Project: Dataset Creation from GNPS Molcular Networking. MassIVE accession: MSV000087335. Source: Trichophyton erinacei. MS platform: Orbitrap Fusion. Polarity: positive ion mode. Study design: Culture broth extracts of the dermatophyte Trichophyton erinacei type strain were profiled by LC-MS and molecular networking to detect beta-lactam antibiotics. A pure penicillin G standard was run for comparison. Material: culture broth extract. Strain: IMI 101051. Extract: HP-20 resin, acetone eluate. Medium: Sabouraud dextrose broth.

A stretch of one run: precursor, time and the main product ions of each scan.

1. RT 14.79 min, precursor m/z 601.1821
MZ|Rel. Int.
319.1511|10
334.9901|10
440.1920|18
454.3300|15
467.2910|12
470.2581|12
471.0790|13
487.1120|29
488.1601|24
489.1230|15
502.0121|18
525.0740|11
536.2200|10
541.2921|13
554.2560|29
555.0861|26
556.0450|32
557.1591|36
564.3840|24
565.2090|28
566.1530|16
571.4501|11
572.1791|47
573.2640|58
574.2300|44
582.2411|71
583.2001|100
584.2371|59

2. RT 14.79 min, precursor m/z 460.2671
MZ|Rel. Int.
188.0961|6
211.1400|5
239.1261|7
245.0200|3
246.0640|5
273.1410|12
274.1181|8
296.1521|6
330.0391|3
341.2061|4
347.2531|11
348.1641|4
358.1760|2
375.0781|34
376.1151|9
386.1481|72
387.2901|19
415.2771|11
431.2961|2
433.0410|2
442.2251|15
443.2220|100
444.1320|34

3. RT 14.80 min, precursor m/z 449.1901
MZ|Rel. Int.
171.1341|22
172.1531|2
205.9830|2
279.0991|100
280.1041|12
290.1341|8
318.1291|93
319.0721|15
336.1530|19
336.9810|4
346.0240|2
403.1651|17
404.2281|3
431.2310|19
432.1021|6

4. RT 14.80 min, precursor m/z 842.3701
MZ|Rel. Int.
553.1800|12
564.2541|44
587.3820|10
626.1591|16
645.1160|12
654.3691|14
707.6511|12
726.3351|9
728.1360|10
729.2261|24
749.4911|16
751.3401|10
754.0110|11
766.9630|14
770.3990|12
775.5461|13
782.4120|11
797.3721|24
799.1630|11
807.2430|12
813.2410|16
814.2330|15
823.2330|41
824.2300|100
825.4031|63
826.3771|10
827.7571|11
828.8940|21

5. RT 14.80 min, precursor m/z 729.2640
MZ|Rel. Int.
309.9940|3
375.3200|3
412.0410|6
413.3311|3
431.9830|3
481.4460|2
486.2480|3
489.2080|3
502.1511|4
514.2261|4
515.1420|2
542.4341|4
583.1240|3
598.4911|5
616.1220|7
617.2031|3
627.1930|3
661.6330|2
676.1440|3
684.2750|3
700.2060|2
701.2870|49
702.4521|4
711.2950|100
712.2560|31
713.3021|2

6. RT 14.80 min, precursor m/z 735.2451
MZ|Rel. Int.
403.8701|19
452.1490|14
453.2680|12
465.1420|16
496.1331|11
507.1681|12
546.1910|14
555.0021|14
601.1430|14
603.1920|15
620.2930|24
621.2081|24
623.1180|17
663.1281|14
671.2731|16
674.0690|11
686.1910|14
690.0710|14
691.1161|12
698.2941|11
706.2200|34
707.2791|30
712.3370|11
716.2450|100
717.1620|57
718.4230|30
721.1820|14
725.4641|12

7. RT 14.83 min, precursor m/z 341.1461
MZ|Rel. Int.
198.0791|100
199.0231|15
226.0981|5
239.1141|2
241.1131|9
242.0970|6
243.0481|4
254.1341|3
267.1351|5
280.1031|2
295.1411|18
296.0830|10
297.1481|8
298.0680|5
299.0050|2
313.1831|5
323.1470|4
326.0700|5

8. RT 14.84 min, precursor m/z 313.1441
MZ|Rel. Int.
154.1801|2
199.0860|4
200.1351|3
214.0531|25
227.0980|3
232.1581|9
242.0601|100
242.9780|19
260.0451|19
261.0751|3
267.0621|5
284.1041|2
285.1250|2
294.3351|4
295.1460|91
296.0740|21

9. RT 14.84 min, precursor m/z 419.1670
MZ|Rel. Int.
262.1441|9
263.0771|13
273.0061|2
281.0601|2
290.1091|22
291.0790|100
292.0441|7
308.1230|7
309.1210|17
356.0391|6
358.1070|3
373.1590|34
374.1330|41
375.0941|11
391.1411|4
400.1960|3
401.1660|6
402.0821|49
403.0721|17

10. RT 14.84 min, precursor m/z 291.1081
MZ|Rel. Int.
245.0850|2
247.0771|13
248.0491|4
262.1471|6
263.1011|100
264.0710|9
273.0660|4
281.0610|23
281.9821|4

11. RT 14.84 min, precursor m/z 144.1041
MZ|Rel. Int.
97.9871|13
117.1171|100
118.0881|7
127.1021|26
127.9960|13

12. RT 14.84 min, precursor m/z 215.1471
MZ|Rel. Int.
105.1050|2
111.0781|4
120.1391|11
129.9881|2
144.0591|91
145.0650|6
158.1551|6
159.0630|2
160.0220|2
170.1201|15
172.1391|8
173.0851|4
174.1210|3
185.1741|18
186.1421|9
187.1321|21
188.1621|4
197.0761|5
198.0811|100
198.8991|17

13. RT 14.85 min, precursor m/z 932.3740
MZ|Rel. Int.
382.3040|10
383.1730|2
495.1991|100
496.1901|24
551.2330|7
552.2330|37
553.2090|14
693.2941|6
703.2610|10
721.2001|6
722.2250|4
744.4391|4
745.4291|4
762.3580|80
763.3970|38
819.3320|6
820.4250|3
914.3741|6

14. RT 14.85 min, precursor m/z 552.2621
MZ|Rel. Int.
170.9560|3
212.0851|61
213.1141|5
248.1770|6
266.0701|7
266.9991|5
267.9900|3
269.0821|3
284.0320|2
325.1140|2
341.0870|4
381.2140|14
382.1841|100
383.1591|31
404.0380|3
438.1861|22
439.1260|11
455.0790|4
467.7461|4
494.1380|6
495.1810|33
496.2171|11
523.2801|10
524.2410|3
534.1631|32
535.1041|8
542.1780|4

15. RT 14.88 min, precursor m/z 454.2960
MZ|Rel. Int.
313.1671|4
341.1561|24
342.1501|3
352.2921|2
409.2231|8
426.2691|100
427.2411|18
436.2350|8
437.2050|2

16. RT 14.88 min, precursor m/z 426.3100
MZ|Rel. Int.
188.1851|6
211.2111|6
239.1581|22
240.1351|3
256.2120|3
296.2251|3
313.1941|14
341.1451|38
342.1790|4
352.2451|69
353.2101|10
381.2671|10
382.2171|2
408.4081|15
409.2901|100
410.2440|12

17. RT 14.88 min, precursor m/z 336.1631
MZ|Rel. Int.
120.0911|6
143.0911|38
166.1221|11
171.1071|100
172.0991|3
189.0850|11
223.0951|22
223.9881|2
318.1400|12

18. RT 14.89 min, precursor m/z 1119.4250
MZ|Rel. Int.
381.1861|6
438.2110|12
551.2720|2
569.2601|10
739.3071|100
740.3150|14
761.3210|6
790.3870|2
818.3431|11
819.3251|3
1101.4220|3

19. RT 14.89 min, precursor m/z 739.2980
MZ|Rel. Int.
252.2001|2
268.1541|6
296.1651|3
302.1731|26
303.2841|4
351.1920|3
353.2471|26
354.1811|3
359.1400|12
360.0740|2
365.1480|6
381.1641|26
382.2201|4
392.1811|4
393.2031|3
410.2421|21
411.1930|5
420.1821|13
438.2250|100
439.2470|17
551.2300|12
569.2191|82
570.3141|26
626.2250|3
664.3071|5
721.1641|4
722.0540|3

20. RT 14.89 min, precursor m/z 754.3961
MZ|Rel. Int.
318.1320|7
324.2211|9
325.2801|3
403.3061|5
431.1700|12
432.1141|3
494.2381|6
613.3710|17
614.3240|9
640.3901|3
641.3290|100
642.3410|32
726.4171|15
727.3670|5

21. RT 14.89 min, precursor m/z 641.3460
MZ|Rel. Int.
290.1181|5
318.1060|5
324.2251|13
494.2561|23
495.1261|4
612.2961|2
613.3210|100
614.3000|13
623.2900|3

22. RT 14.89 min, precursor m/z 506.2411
MZ|Rel. Int.
171.1160|6
233.1121|4
261.1511|5
318.0871|54
319.0760|7
336.1530|9
403.2010|60
404.1860|10
431.2121|100
432.1910|18
488.2020|10

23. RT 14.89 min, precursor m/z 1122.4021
MZ|Rel. Int.
382.3521|21
438.3551|15
439.1620|24
570.2790|13
739.1100|32
740.3840|78
741.3650|98
742.2570|100
761.2070|17
821.2801|34
882.3751|15
897.2810|13
955.2181|19
1006.3541|22
1007.2480|15
1020.2241|15
1027.0631|14
1049.6151|24
1061.1261|14
1066.2600|28
1067.4771|15
1079.3911|30
1081.2830|13
1085.3630|30
1087.3380|30
1103.2850|19
1104.3311|38
1105.3120|46

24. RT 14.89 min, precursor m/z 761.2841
MZ|Rel. Int.
324.1561|4
375.1100|20
376.1980|6
381.0441|6
432.2750|19
433.2600|4
460.1590|23
478.1160|16
494.2050|5
517.2191|4
529.2850|6
535.3311|4
573.3201|7
591.2510|55
592.2441|20
630.2521|6
648.2801|56
649.1951|20
660.2391|7
686.2161|6
687.2050|5
704.2191|100
705.3000|87
706.2971|10
717.2690|27
718.3110|9
743.2911|29
744.3411|15

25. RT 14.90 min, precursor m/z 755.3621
MZ|Rel. Int.
290.1371|4
375.2090|45
376.1330|13
432.1380|2
488.2130|21
489.2531|10
516.2150|11
529.2550|4
530.1031|4
533.1500|5
545.2361|100
546.2141|22
573.2531|17
574.1631|10
587.1980|3
592.3041|4
625.3030|17
641.1650|2
670.3200|15
671.1820|4
683.4430|3
727.2261|3
737.2940|14
738.2151|3

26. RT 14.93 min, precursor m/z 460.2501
MZ|Rel. Int.
239.0041|6
245.1200|5
256.1291|3
262.0730|2
273.1870|23
274.1280|9
296.1600|13
341.1641|8
347.2401|14
348.1351|4
358.7511|3
375.1651|34
376.1691|14
386.1960|90
387.1080|23
415.1521|30
416.1620|8
442.2681|22
443.2731|100
444.1850|36

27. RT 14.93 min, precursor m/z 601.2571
MZ|Rel. Int.
397.0811|11
409.1820|8
439.1920|15
441.1520|7
469.1530|14
470.1151|8
485.0660|10
488.2310|10
489.1831|14
498.3451|8
526.1940|11
528.9421|8
536.2010|11
554.1390|24
555.1270|12
556.1291|28
557.2900|19
558.2660|9
564.2161|9
565.2720|18
571.3730|8
572.1510|34
573.2340|100
574.2311|30
582.2430|57
583.2361|93
584.2281|47
586.0820|8

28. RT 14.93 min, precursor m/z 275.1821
MZ|Rel. Int.
126.1371|10
133.8471|4
167.0720|4
173.0010|4
189.1600|5
190.1841|11
191.9460|5
201.1480|5
203.1380|4
204.9920|5
228.0291|4
229.1681|16
231.1381|19
232.1360|5
239.0830|3
246.0351|12
247.0890|58
247.9971|28
256.1370|4
257.1230|100
258.0900|14
260.0090|5
268.1501|14

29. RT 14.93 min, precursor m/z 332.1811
MZ|Rel. Int.
154.1710|7
188.9590|3
217.1031|4
219.1511|7
220.0300|5
231.1300|12
233.2071|3
246.9691|4
248.1961|4
256.0350|3
257.1261|100
258.0770|20
273.1001|4
274.2141|6
275.1201|11
285.1501|13
286.1970|10
287.1591|13
288.1400|15
289.1190|8
290.0891|5
303.1861|22
304.1781|29
305.2631|19
313.1381|30
314.1481|62
315.1021|42
317.9631|4

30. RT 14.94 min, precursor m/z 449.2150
MZ|Rel. Int.
143.0920|4
171.1691|20
172.1030|3
205.0521|5
233.1020|3
279.1171|96
280.0901|16
290.0800|5
318.1530|100
319.1320|15
336.1201|22
337.0320|6
346.1310|2
403.2671|15
404.1510|4
431.2160|12
432.1411|4

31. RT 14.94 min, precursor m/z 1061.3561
MZ|Rel. Int.
493.2270|3
495.2461|3
549.1690|3
645.5211|4
675.2601|5
721.2291|8
760.3351|3
766.3090|4
776.1280|4
778.2100|6
779.1620|4
815.2050|3
833.7451|3
873.3611|7
891.3851|6
930.5681|11
932.1300|4
947.2950|5
948.4450|8
958.3491|3
1004.3671|3
1016.5220|5
1025.3611|12
1033.4050|12
1034.5491|5
1042.4160|8
1043.3850|100
1044.2930|33

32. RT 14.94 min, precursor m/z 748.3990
MZ|Rel. Int.
425.1660|7
488.2531|8
516.3390|4
538.2430|4
595.2130|4
621.2601|3
635.3461|100
636.3331|39
663.2841|16
664.3091|6

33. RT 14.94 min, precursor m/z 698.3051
MZ|Rel. Int.
357.9720|2
381.9561|2
425.1261|6
482.1601|21
483.1931|7
510.2001|8
511.3011|4
528.1870|29
529.1691|10
579.4061|7
585.1940|3
595.3041|100
596.3121|40
597.1310|3
623.3550|13
624.2040|4
625.0570|2
641.2510|40
642.3091|8
651.1450|2
652.2150|3
654.3121|6
662.1830|2
663.3810|3
680.2300|4
681.2131|4

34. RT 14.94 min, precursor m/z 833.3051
MZ|Rel. Int.
286.1831|17
533.2480|20
547.1380|13
605.2260|13
617.2291|21
644.3011|15
664.2861|12
673.0140|14
674.5281|11
701.2900|20
702.1620|14
718.3090|12
720.2220|12
730.3980|25
731.3200|25
758.3680|17
787.3450|11
788.2881|16
789.3151|30
790.3781|41
796.2341|12
797.2151|11
805.2361|13
806.1351|16
814.3030|67
815.4031|100
816.2861|49
817.2471|35

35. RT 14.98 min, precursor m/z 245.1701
MZ|Rel. Int.
86.0501|100
132.1461|11
199.1921|22
227.1431|11

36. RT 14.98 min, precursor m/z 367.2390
MZ|Rel. Int.
223.0941|3
237.0141|7
247.8780|3
249.2011|4
251.1321|4
254.1030|12
266.0670|42
267.1091|40
269.2520|8
269.8851|5
281.2310|6
282.0460|53
283.0150|3
285.0140|37
295.0891|6
307.9971|5
320.3331|7
321.1411|12
322.0420|13
324.2220|6
326.1620|20
332.3080|4
338.1211|5
339.1851|13
348.2550|5
349.1271|29
350.1441|100
364.1260|3

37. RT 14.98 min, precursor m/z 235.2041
MZ|Rel. Int.
107.1351|3
109.1491|11
111.1241|8
119.0781|5
125.1201|16
127.0951|3
131.1391|7
145.1131|17
147.1181|58
159.1191|14
165.0691|4
175.1521|7
189.1481|25
191.1761|4
193.1681|9
199.1780|6
207.1621|9
217.1591|100
217.8470|5

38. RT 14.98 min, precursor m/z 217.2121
MZ|Rel. Int.
70.9971|4
107.0741|22
109.0631|8
111.0961|42
121.0870|4
131.1730|9
133.1131|6
143.0671|4
145.1501|64
146.0301|8
147.0931|100
148.1701|8
157.1271|13
159.1111|90
160.0671|14
161.0730|11
171.0141|2
173.1811|20
175.1231|36
176.0341|4
189.1680|33
190.1131|4
199.1721|47
200.1111|6

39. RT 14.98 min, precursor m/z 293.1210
MZ|Rel. Int.
119.1150|3
133.1520|3
175.1991|5
189.1461|50
190.2241|5
199.1331|2
207.0710|2
217.1881|31
218.2221|4
222.1011|3
235.1540|5
236.1001|6
246.2041|15
247.1100|5
248.0320|3
249.1381|6
251.0871|9
264.2050|10
265.1161|100
266.1070|4
274.1471|9
275.1020|15
283.1221|24

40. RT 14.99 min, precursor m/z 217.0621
MZ|Rel. Int.
68.9651|2
69.9691|10
72.0111|3
83.0890|4
95.0850|3
102.0771|3
116.1141|8
117.0001|3
123.1061|3
125.9780|6
128.0801|31
129.0800|14
139.0661|3
142.0961|2
143.0261|26
145.0441|5
154.0531|7
155.1131|4
156.0351|45
156.9900|3
160.0511|3
171.0931|100
172.0101|23
181.9741|2
189.0471|40
190.0240|4
199.0380|24
199.9710|5

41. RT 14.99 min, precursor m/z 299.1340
MZ|Rel. Int.
207.0491|19
207.9801|3
217.1041|2
238.1731|2
253.0811|100
254.0120|17
255.0271|5
256.1861|4
270.0521|2
271.0651|3
272.1141|2
280.1030|2
281.1451|3

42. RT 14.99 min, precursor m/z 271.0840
MZ|Rel. Int.
116.1201|2
138.0221|2
155.9611|8
160.0511|5
202.0731|5
217.0731|2
225.0650|4
229.0760|13
229.9981|2
242.0520|3
243.0530|5
244.0791|2
252.2811|4
253.0441|100
254.0201|14

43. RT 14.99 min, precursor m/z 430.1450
MZ|Rel. Int.
253.0860|10
277.0530|10
295.0881|38
296.0521|13
300.1221|10
313.0741|100
314.0991|24
316.9491|10
326.9951|10
331.1741|15
341.0421|17
341.9891|18
343.0301|23
352.1541|15
366.1070|18
370.1441|46
371.1511|20
383.1801|24
384.1481|90
385.0811|35
386.0911|21
387.0821|20
401.2021|33
402.1681|53
403.1681|35
411.2171|52
412.1701|98
413.1221|45

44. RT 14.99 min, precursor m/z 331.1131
MZ|Rel. Int.
185.0611|11
203.1001|14
213.1701|98
214.0171|43
226.1020|11
239.0740|25
241.1090|100
242.1261|51
249.0841|11
253.0631|11
257.1010|40
258.1040|21
259.0561|59
267.0321|67
270.9931|41
271.9441|11
277.1190|14
283.1281|36
285.1301|60
286.0800|23
287.0821|10
295.0661|82
296.0820|11
303.1281|49
304.0531|20
312.0961|17
313.0990|54
314.1320|25

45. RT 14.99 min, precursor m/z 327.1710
MZ|Rel. Int.
211.1191|4
239.8880|2
256.0451|7
256.8161|3
260.1381|3
266.0851|6
267.2570|4
272.1511|3
281.0691|13
282.0191|3
283.9940|11
284.9761|9
290.0121|2
294.0451|7
295.1290|7
299.1320|14
300.1290|3
309.1150|100
310.0981|35
311.0101|8
312.1300|92
313.0340|26

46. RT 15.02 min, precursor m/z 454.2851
MZ|Rel. Int.
313.2561|5
341.2171|24
342.1081|3
408.4841|2
409.2490|6
426.2801|100
427.3051|18
436.2610|7
437.3000|2

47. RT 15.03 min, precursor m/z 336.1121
MZ|Rel. Int.
143.0871|42
166.1191|17
171.0911|100
189.1590|8
223.1380|36
318.1151|12

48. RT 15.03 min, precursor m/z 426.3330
MZ|Rel. Int.
188.1481|12
211.1770|6
239.1830|27
240.0871|5
296.0701|2
313.2371|21
314.2820|6
324.3221|3
341.1561|32
350.8631|2
352.2041|90
353.2391|14
381.3061|18
408.2391|11
409.2480|100
410.2641|14

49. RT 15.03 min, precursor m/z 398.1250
MZ|Rel. Int.
261.0871|9
281.0860|3
291.1320|5
309.0630|59
310.0320|9
327.1230|19
328.0171|3
350.0740|100
351.1120|21
352.1080|12
353.1071|3
354.1331|3
369.1440|8
370.0690|3
379.1620|5
380.1071|51
381.0421|11

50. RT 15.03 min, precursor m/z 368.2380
MZ|Rel. Int.
240.1870|14
255.0430|21
266.0751|46
267.0191|36
268.1631|11
282.0650|27
283.1111|33
284.0220|21
285.0881|36
297.0730|9
298.1521|8
306.0730|13
308.0570|11
309.2321|8
310.2300|9
312.9790|8
322.1700|17
323.1761|53
324.9921|17
326.1801|100
326.9361|10
333.1981|9
340.0090|32
341.1471|16
349.4010|8
350.1880|48
351.1770|67
352.2121|42

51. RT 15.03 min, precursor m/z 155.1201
MZ|Rel. Int.
68.9600|3
86.1141|100
87.0090|4
99.1051|5
114.1391|22
127.1271|62
128.1551|2
